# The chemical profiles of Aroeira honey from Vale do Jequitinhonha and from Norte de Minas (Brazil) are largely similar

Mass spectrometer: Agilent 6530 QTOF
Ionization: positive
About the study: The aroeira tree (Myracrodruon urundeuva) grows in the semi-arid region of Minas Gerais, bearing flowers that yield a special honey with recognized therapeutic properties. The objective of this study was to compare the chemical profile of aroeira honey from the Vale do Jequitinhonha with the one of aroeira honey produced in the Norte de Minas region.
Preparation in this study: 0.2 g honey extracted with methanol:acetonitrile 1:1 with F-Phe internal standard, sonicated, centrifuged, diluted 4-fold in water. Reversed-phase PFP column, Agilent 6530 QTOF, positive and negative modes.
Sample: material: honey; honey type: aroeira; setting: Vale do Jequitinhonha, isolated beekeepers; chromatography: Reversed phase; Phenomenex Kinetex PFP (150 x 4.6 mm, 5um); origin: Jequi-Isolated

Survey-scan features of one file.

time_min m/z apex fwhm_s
1.17 165.902 1.2e3 3
1.18 179.071 2.6e3 11
1.18 187.875 9.6e2 4
1.19 124.040 1.3e3 6
1.19 101.060 1.2e3 6
1.19 309.123 1.0e3 15
1.20 279.159 2.7e3 5
1.20 111.044 2.3e3 15
1.20 295.260 8.9e2 5
1.20 281.243 8.8e2 5
1.21 167.034 2.5e3 25
1.21 371.316 1.6e3 13
1.22 151.030 1.1e3 8
1.23 250.087 2.1e3 15
1.23 127.071 1.3e3 7
1.23 271.204 9.7e2 7
1.24 127.039 1.8e3 19
1.24 234.149 1.1e3 5
1.24 115.039 1.0e3 18
1.24 273.221 9.9e2 5
1.25 129.054 2.1e3 8
1.26 213.186 1.1e3 10
1.26 236.148 1.1e3 6
1.27 166.960 1.6e3 4
1.27 134.942 9.2e2 18
1.27 152.977 1.1e3 5
1.28 338.343 9.6e2 11
1.31 135.080 1.5e3 11
1.31 106.973 1.1e3 12
1.31 207.033 9.8e2 9
1.32 122.947 9.1e2 14
1.32 168.953 8.9e2 5
1.32 273.220 1.0e3 3
1.33 392.288 1.8e3 23
1.33 105.034 1.5e3 9
1.33 114.066 1.2e3 10
1.37 109.943 1.7e3 3
1.37 125.928 1.1e3 3
1.37 121.097 9.5e2 8
1.37 271.201 8.8e2 5
1.38 329.172 1.7e3 5
1.38 297.239 1.5e3 4
1.38 133.065 1.3e3 14
1.38 315.161 1.2e3 4
1.38 175.921 1.2e3 14
1.38 255.268 1.1e3 5
1.38 107.085 9.2e2 5
1.38 273.185 2.6e3 5
1.38 297.242 1.3e3 10
1.38 221.118 1.1e3 6
1.38 213.185 9.8e2 9
1.38 133.099 9.4e2 5
1.39 279.159 3.1e3 25
1.39 244.942 1.9e3 64
1.39 325.273 9.3e2 8
1.39 161.096 8.7e2 6
1.40 141.002 1.3e3 20
1.40 129.056 1.3e3 20
1.40 135.081 1.2e3 5
1.40 150.112 9.4e2 23
1.40 145.122 8.7e2 4
1.40 259.204 8.7e2 3
1.41 273.223 1.3e3 4
1.41 263.236 9.7e2 6
1.42 419.316 2.3e3 6
1.43 315.157 9.5e2 8
1.43 122.052 1.6e3 3
1.44 109.029 2.1e3 26
1.44 216.942 1.0e3 3
1.46 295.264 1.0e3 16
1.47 441.294 9.4e2 3
1.48 126.968 1.0e3 3
1.48 259.198 8.9e2 5
1.48 122.055 1.9e3 3
1.48 132.004 1.0e3 5
1.49 109.944 2.2e3 3
1.49 125.928 1.3e3 2
1.50 414.270 1.7e3 37
1.52 141.000 1.1e3 3
1.52 113.059 1.0e3 5
1.53 353.302 1.3e3 31
1.53 102.942 9.8e2 7
1.54 174.992 1.1e3 2
1.54 422.327 9.0e2 18
1.54 150.114 9.3e2 6
1.55 309.122 1.0e3 4
1.55 160.111 9.4e2 8
1.56 371.316 1.8e3 15
1.57 243.942 9.4e2 24
1.58 234.149 1.7e3 18
1.58 331.320 1.2e3 42
1.59 429.243 9.5e2 8
1.59 104.960 9.2e2 4
1.59 141.002 1.3e3 9
1.60 114.065 1.1e3 7
1.61 203.053 2.8e3 48
1.61 309.125 1.2e3 12
1.62 188.878 1.0e3 6
1.63 240.943 2.4e3 61
1.63 105.036 1.1e3 4
1.64 122.052 1.2e3 4
1.65 168.951 1.0e3 32
1.65 311.139 8.7e2 11
1.65 109.945 2.8e3 3
1.65 122.967 2.1e3 31
1.65 125.929 1.5e3 3
1.66 138.964 3.4e3 54
1.66 122.096 2.6e3 3
1.66 104.009 1.8e3 8
1.66 234.147 1.4e3 7
1.66 124.040 1.1e3 8
1.66 317.110 9.2e2 7
1.67 151.027 1.0e3 7
1.67 315.159 8.8e2 7
1.69 223.062 1.1e3 3
1.69 255.270 8.7e2 6
1.70 353.301 1.2e3 12
1.70 392.289 1.6e3 25
1.71 127.073 1.1e3 14
1.71 207.032 9.9e2 10
1.72 167.034 2.1e3 27
1.72 382.148 1.6e3 44
1.72 127.039 1.4e3 17
1.72 134.943 1.2e3 2
1.72 157.008 1.1e3 7
1.74 188.880 1.1e3 16
1.75 234.149 1.8e3 21
1.75 154.976 1.1e3 3
1.75 142.908 9.5e2 12
1.75 371.316 1.7e3 11
1.76 325.269 9.2e2 5
1.77 141.003 1.6e3 5
1.77 250.086 1.4e3 7
1.77 216.943 9.0e2 7
1.77 341.268 8.8e2 31
1.78 142.948 9.4e2 7
1.80 193.931 1.4e3 11
1.81 142.906 1.1e3 18
1.81 243.940 8.8e2 15
1.81 144.101 9.1e2 12
1.82 441.802 1.3e3 23
1.83 129.100 1.0e3 10
1.83 132.102 9.3e2 8
1.84 140.956 2.7e3 36
1.84 122.097 2.5e3 4
1.84 125.927 1.1e3 4
1.84 151.029 1.1e3 13
1.84 122.052 1.1e3 5
1.84 150.112 1.0e3 24
1.85 259.202 8.7e2 3
1.86 109.101 1.5e3 3
1.86 271.208 1.0e3 7
1.86 325.275 9.5e2 6
1.86 213.186 9.2e2 4
1.86 152.980 1.7e3 44
1.86 111.044 1.4e3 13
1.86 315.157 1.3e3 12
1.86 263.238 1.1e3 6
1.86 119.085 9.8e2 3
1.87 134.941 1.0e3 6
1.87 271.263 9.9e2 18
1.88 106.972 1.4e3 33
1.88 141.958 1.4e3 4
1.88 132.004 1.1e3 9
1.88 135.081 1.1e3 4
1.88 122.946 9.7e2 6
1.89 130.007 1.3e3 4
1.89 102.944 1.2e3 15
1.89 273.223 1.0e3 5
1.90 154.977 9.0e2 8
1.90 223.064 9.0e2 15
1.92 116.931 1.3e3 8
1.92 105.071 8.6e2 10
1.93 174.990 9.1e2 7
1.94 198.930 1.3e3 7
1.94 122.948 1.2e3 5
1.95 175.920 1.2e3 17
1.95 236.152 9.4e2 6
1.96 109.944 2.4e3 3
1.96 125.928 1.9e3 3
1.96 255.269 1.2e3 12
1.96 235.166 9.7e2 7
1.96 221.119 9.3e2 3
1.97 122.096 2.7e3 3
1.97 297.241 2.1e3 6
1.97 122.968 2.0e3 15
1.97 341.267 1.1e3 8
1.97 279.160 2.7e3 14
1.97 273.183 1.5e3 6
1.97 265.253 1.1e3 3
1.97 273.221 1.1e3 12
1.98 113.060 1.1e3 3
1.98 429.241 9.5e2 20
1.99 198.934 1.0e3 3
1.99 313.177 9.8e2 12
1.99 943.993 8.7e2 16
2.00 118.087 2.4e3 26
2.00 141.003 1.6e3 16
2.00 144.104 8.6e2 5
2.01 371.316 1.2e3 8
2.01 126.988 8.7e2 3
2.02 216.124 8.7e2 3
2.02 353.303 1.2e3 17
2.02 198.930 1.1e3 3
2.02 188.881 9.2e2 6
2.03 329.169 1.2e3 4
2.03 126.966 9.9e2 8
2.03 101.060 9.5e2 9
2.04 133.065 1.2e3 23
2.05 154.975 1.1e3 6
2.05 137.966 9.1e2 20
2.06 241.944 2.4e3 63
2.06 218.932 1.1e3 14
2.07 141.959 1.0e3 8
2.07 124.966 8.9e2 4
2.08 100.956 2.4e3 6
2.08 116.997 1.6e3 6
2.08 100.932 1.5e3 11
2.08 114.970 1.1e3 5
2.08 143.055 1.8e3 4
2.08 249.046 1.3e3 4
2.08 113.009 1.1e3 5
2.08 194.931 1.1e3 3
2.09 108.963 3.2e3 2
2.09 122.096 3.2e3 3
2.09 234.935 2.7e3 2
2.09 143.969 2.6e3 5
2.09 173.935 2.5e3 3
2.09 146.960 2.5e3 5
2.09 104.941 1.9e3 4
2.09 175.929 1.5e3 2
2.09 128.023 1.5e3 4
2.09 203.930 1.4e3 4
2.09 200.938 1.3e3 3
2.09 156.959 1.3e3 4
2.09 242.104 1.3e3 5
2.09 213.961 1.2e3 3
2.09 441.297 1.2e3 11
2.09 206.883 1.2e3 3
2.09 325.273 9.6e2 12
2.09 178.882 9.1e2 7
2.09 235.935 8.9e2 3
2.09 142.909 8.8e2 5
2.10 214.916 3.1e3 3
2.10 393.298 2.9e3 6
2.10 347.134 2.6e3 3
2.10 172.873 2.6e3 4
2.10 181.903 2.5e3 4
2.10 204.887 2.2e3 4
2.10 315.156 2.1e3 5
2.10 329.173 2.1e3 5
2.10 145.014 2.0e3 3
2.10 167.894 1.5e3 3
2.10 190.909 1.5e3 3
2.10 110.958 1.4e3 4
2.10 174.968 1.4e3 3
2.10 192.935 1.3e3 6
2.10 139.973 1.2e3 4
2.10 140.914 1.2e3 4
2.10 261.042 9.2e2 4
2.10 166.895 9.2e2 4
2.10 167.960 9.1e2 6
2.11 112.972 2.9e3 5
2.11 180.902 1.6e3 3
2.11 244.944 1.5e3 4
2.11 179.903 1.5e3 4
2.11 924.015 1.5e3 6
2.11 110.976 1.5e3 7
2.11 168.895 1.4e3 5
2.11 234.875 1.2e3 5
2.11 224.908 1.1e3 4
2.12 429.244 1.3e3 6
2.12 129.003 8.9e2 3
2.13 141.000 1.1e3 4
2.13 174.871 9.6e2 5
2.13 134.893 1.5e3 6
2.13 122.054 1.4e3 21
2.13 154.907 1.3e3 4
2.13 218.931 1.1e3 4
2.13 105.033 1.0e3 9
2.14 118.086 2.1e3 5
2.15 109.028 2.0e3 6
2.15 168.953 8.9e2 10
2.16 419.318 1.6e3 6
2.16 122.946 1.0e3 4
2.16 341.265 1.0e3 8
2.16 135.081 9.0e2 3
2.17 112.955 1.4e3 14
2.17 137.963 1.2e3 7
2.18 127.038 1.4e3 5
2.19 167.033 2.0e3 11
2.19 134.942 1.1e3 6
2.19 124.964 1.1e3 5
2.19 141.936 8.8e2 3
2.19 141.003 1.2e3 5
2.19 116.930 1.1e3 3
2.19 198.929 9.9e2 5
2.19 175.921 9.2e2 4
2.19 313.180 8.9e2 11
2.20 274.139 2.3e3 5
2.21 309.166 1.4e3 8
2.21 410.271 1.0e3 5
2.21 180.904 9.5e2 3
2.22 457.271 2.5e3 6
2.22 565.351 8.8e2 6
2.23 196.877 1.8e3 2
2.23 431.241 1.6e3 6
2.23 400.171 1.2e3 6
2.23 485.303 1.0e3 6
2.24 369.277 1.4e3 5
2.24 326.816 9.5e2 4
2.24 280.820 3.3e3 3
2.24 292.846 2.9e3 2
2.24 124.923 2.9e3 3
2.24 336.843 2.6e3 2
2.24 282.815 2.3e3 2
2.24 190.912 2.1e3 3
2.24 116.891 1.2e3 3
2.24 516.729 9.9e2 2
2.25 441.189 9.6e2 7
2.27 231.988 1.7e3 3
2.28 202.068 2.2e3 3
2.29 246.095 2.7e3 3
2.29 168.077 2.6e3 5
2.29 122.097 2.5e3 5
2.29 356.086 3.2e3 5
2.29 175.120 2.3e3 4
2.29 272.123 1.7e3 7
2.29 106.972 1.1e3 6
2.29 356.155 9.1e2 7
2.30 254.115 1.9e3 6
2.30 236.109 1.4e3 5
2.30 204.089 1.0e3 2
2.31 189.160 2.7e3 5
2.31 138.964 2.3e3 6
2.31 277.104 1.9e3 4
2.31 133.927 1.5e3 6
2.31 158.081 1.5e3 7
2.31 128.071 1.4e3 7
2.31 542.150 1.1e3 4
2.31 297.239 1.1e3 3
2.31 112.087 1.1e3 3
2.31 109.102 8.8e2 7
2.32 312.131 2.6e3 4
2.32 152.903 1.6e3 5
2.32 329.170 1.2e3 7
2.32 309.132 1.1e3 3
2.32 297.242 1.1e3 3
2.32 127.072 1.0e3 5
2.32 276.109 9.2e2 4
2.33 386.167 2.3e3 4
2.33 140.956 2.1e3 6
2.33 391.284 2.1e3 8
2.33 368.155 1.7e3 6
2.33 104.008 1.5e3 7
2.33 134.893 1.4e3 6
2.33 152.072 1.2e3 6
2.33 315.060 1.2e3 6
2.33 141.957 1.1e3 5
2.33 341.266 9.2e2 3
2.33 116.931 8.9e2 7
2.34 120.954 2.0e3 7
2.34 124.086 1.6e3 7
2.35 205.082 1.5e3 4
2.35 152.979 1.5e3 3
2.35 141.003 1.3e3 5
2.35 122.057 1.2e3 3
2.35 131.930 2.7e3 7
2.35 166.959 1.6e3 7
2.35 390.186 1.5e3 4
2.35 194.092 1.1e3 7
2.35 125.035 9.9e2 5
2.35 179.071 8.8e2 3
2.36 118.087 3.1e3 7
2.36 241.944 1.6e3 7
2.36 251.036 1.5e3 2
2.36 100.932 1.5e3 7
2.36 193.928 1.2e3 5
2.37 229.118 3.2e3 4
2.37 202.071 2.9e3 5
2.37 351.213 2.2e3 4
2.37 280.997 1.5e3 3
2.37 100.957 1.2e3 6
2.38 272.964 3.3e3 4
2.38 348.128 3.0e3 4
2.38 316.994 2.8e3 3
2.38 130.992 2.3e3 2
2.38 189.017 1.9e3 4
2.38 314.137 1.9e3 4
2.38 301.016 1.9e3 4
2.38 254.993 1.7e3 4
2.38 218.102 1.6e3 9
2.38 189.133 1.4e3 2
2.38 144.982 1.4e3 3
2.38 388.121 1.4e3 4
2.38 102.998 9.1e2 4
2.38 299.086 9.0e2 3
2.39 437.055 3.0e3 3
2.39 381.146 2.8e3 6
2.39 428.178 2.4e3 4
